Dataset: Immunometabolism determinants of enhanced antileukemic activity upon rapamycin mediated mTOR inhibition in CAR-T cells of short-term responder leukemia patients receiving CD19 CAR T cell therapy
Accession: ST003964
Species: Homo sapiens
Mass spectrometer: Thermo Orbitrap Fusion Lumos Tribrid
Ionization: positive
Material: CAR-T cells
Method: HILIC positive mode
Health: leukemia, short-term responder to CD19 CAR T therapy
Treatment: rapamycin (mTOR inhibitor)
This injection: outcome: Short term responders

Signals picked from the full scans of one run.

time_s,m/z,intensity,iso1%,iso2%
509,655.565,4.2e5,47,28
509,653.550,3.6e5,49,-
509,286.073,2.8e5,-,-
509,341.305,2.5e5,28,-
509,422.196,1.4e5,-,-
510,125.107,5.8e5,-,-
510,840.572,1.8e5,44,-
510,170.129,4.3e5,12,-
510,838.557,1.9e5,-,-
511,73.076,4.1e5,-,-
511,778.559,4.1e5,57,16
511,104.110,3.4e5,-,-
511,814.558,2.5e5,47,-
511,889.576,2.2e5,48,-
511,812.542,1.7e5,-,-
511,816.572,1.2e5,-,-
512,599.504,3.3e5,37,-
512,104.109,2.1e5,-,-
512,327.141,1.0e6,14,-
512,106.086,2.9e5,-,-
512,101.071,2.4e5,-,-
512,267.207,2.3e5,18,-
512,788.543,2.1e5,48,-
513,605.550,1.5e6,42,10
513,790.559,1.3e6,48,14
513,603.535,8.3e5,48,-
513,130.159,5.5e5,-,-
513,134.118,4.8e5,-,-
513,601.519,1.9e5,40,-
513,85.076,1.8e5,-,-
513,125.107,8.5e5,-,-
513,81.045,6.6e5,-,-
513,291.070,5.3e5,-,-
513,247.167,3.8e5,-,-
513,265.177,2.9e5,19,-
513,762.527,1.9e5,27,-
513,225.160,1.6e5,-,-
513,87.092,1.6e5,-,-
513,880.590,1.5e5,50,-
513,123.080,1.3e5,-,-
513,882.605,1.3e5,57,-
514,129.102,8.9e5,-,-
514,577.519,4.8e5,47,11
514,156.984,4.1e5,-,-
514,97.076,2.7e5,-,-
514,337.143,2.3e5,-,-
514,122.081,1.8e5,-,-
514,392.246,1.5e5,23,-
514,251.070,1.4e5,-,-
514,575.504,1.4e5,49,-
514,158.981,1.2e5,-,-
515,124.087,7.5e5,8,-
515,85.076,8.8e5,4,-
516,115.087,1.4e5,-,-
517,75.100,2.7e5,-,-
519,712.068,1.2e5,-,-
519,104.110,2.9e5,-,-
520,181.038,2.4e5,-,-
520,553.059,2.1e5,-,-
521,711.070,1.3e6,-,-
521,177.044,7.4e5,-,-
521,179.041,6.9e5,-,-
521,709.073,6.8e5,11,-
521,717.061,6.7e5,-,-
521,338.050,5.6e5,-,-
521,340.047,4.2e5,-,-
521,287.044,3.0e5,-,-
521,719.058,2.9e5,-,-
521,283.050,2.5e5,-,-
521,707.075,1.7e5,-,-
521,444.057,1.4e5,-,-
522,713.066,1.5e6,11,88
522,285.047,4.2e5,-,-
522,552.060,2.3e5,-,-
522,554.057,1.8e5,-,-
522,551.062,1.8e5,-,-
522,446.054,1.7e5,48,68
522,121.966,4.0e5,-,-
522,336.053,2.3e5,-,-
522,339.049,1.6e5,-,-
522,342.044,1.6e5,-,-
522,555.056,1.3e5,-,-
523,120.982,2.7e5,-,-
523,104.103,2.5e5,-,-
524,95.060,2.7e5,-,-
524,105.954,2.4e5,-,-
524,123.964,2.1e5,-,-
524,122.980,1.3e5,-,-
526,86.096,5.1e5,6,-
526,119.126,2.3e5,-,-
526,124.087,7.2e5,9,-
526,103.955,4.2e5,-,-
526,105.104,1.9e5,-,-
527,106.086,5.1e5,-,-
527,251.070,2.1e5,-,-
527,158.981,1.7e5,-,-
527,154.086,1.5e5,-,-
528,182.048,2.4e5,-,-
528,663.453,2.1e5,-,-
528,392.246,1.6e5,-,-
529,124.087,8.4e5,-,-
529,122.096,2.6e5,-,-
529,120.081,2.1e5,-,-
529,125.107,7.3e5,11,-
529,106.086,7.1e5,6,-
529,170.129,4.4e5,-,-
529,152.071,3.2e5,-,-
529,92.037,2.5e5,-,-
529,149.107,2.3e5,-,-
529,88.076,2.2e5,-,-
529,262.086,1.7e5,-,-
529,261.078,1.5e5,-,-
529,105.066,1.5e5,-,-
529,256.909,1.3e5,-,-
530,118.086,3.6e5,-,-
530,337.143,2.9e5,19,-
530,288.254,1.8e5,-,-
530,229.004,1.4e5,-,-
530,87.055,1.2e5,-,-
530,97.076,2.5e5,-,-
530,156.113,2.2e5,-,-
531,168.113,7.5e5,10,-
531,156.984,5.5e5,6,-
531,130.159,4.5e5,-,-
531,95.060,3.2e5,8,-
531,210.993,2.7e5,-,-
531,111.092,1.7e5,-,-
531,89.035,2.3e5,-,-
531,168.961,1.2e5,-,-
532,117.113,7.6e5,-,-
534,153.090,5.1e5,6,36
534,117.114,8.4e5,-,-
538,81.045,6.0e5,-,-
539,235.238,1.0e6,13,-
539,89.035,4.7e5,-,-
539,134.118,1.8e5,-,-
539,100.112,4.2e5,9,-
539,106.086,3.9e5,-,-
539,97.076,1.8e5,-,-
540,124.087,5.0e5,-,-
540,125.107,4.8e5,-,-
540,95.060,3.0e5,-,-
540,122.096,2.7e5,-,-
540,118.118,1.3e5,-,-
541,81.045,6.0e5,-,-
542,102.128,1.4e6,-,-
542,119.126,9.5e5,-,-
542,89.035,4.4e5,-,-
543,121.966,2.7e5,-,-
545,83.060,1.5e6,-,-
545,246.170,9.3e5,13,-
545,106.086,5.1e5,4,-
546,118.086,9.1e5,-,-
546,117.114,5.8e5,-,-
546,92.037,2.5e5,-,-
547,81.045,6.1e5,-,-
547,95.060,2.9e5,-,-
548,89.035,5.4e5,-,-
549,106.086,5.0e5,-,-
549,234.197,2.4e5,-,-
550,125.107,4.5e5,-,-
550,130.159,3.4e5,-,-
550,125.071,2.5e5,-,-
551,124.087,5.0e5,-,-
551,152.047,1.9e5,-,-
551,120.102,1.3e5,-,-
552,279.039,1.4e5,-,-
552,474.290,1.3e5,38,-
554,125.107,4.1e5,-,-
554,721.506,2.3e5,-,-
555,125.107,4.0e5,-,-
556,95.060,2.9e5,-,-
557,115.087,3.3e5,-,-
558,119.126,7.1e5,-,-
560,187.144,1.4e5,-,-
560,722.509,1.3e5,-,-
560,115.087,5.8e5,7,-
561,180.039,1.4e5,-,-
561,95.060,2.9e5,-,-
561,92.037,2.6e5,-,-
561,299.010,1.4e5,-,-
562,102.128,1.1e6,-,-
562,106.086,8.6e5,-,-
562,232.154,2.4e5,-,-
563,119.126,7.6e5,-,-
563,81.045,6.4e5,-,-
563,267.968,1.5e5,-,-
563,162.009,5.6e5,-,-
563,130.159,3.2e5,-,-
563,301.008,1.6e5,-,-
563,233.054,1.5e5,-,-
564,164.007,2.4e5,-,-
564,100.087,2.3e5,-,-
564,207.124,2.3e5,-,-
564,266.181,2.0e5,-,-
564,334.154,1.9e5,-,-
565,269.966,1.3e5,-,-
566,251.070,4.5e5,8,5
566,276.101,3.4e5,14,-
567,106.086,8.1e5,-,-
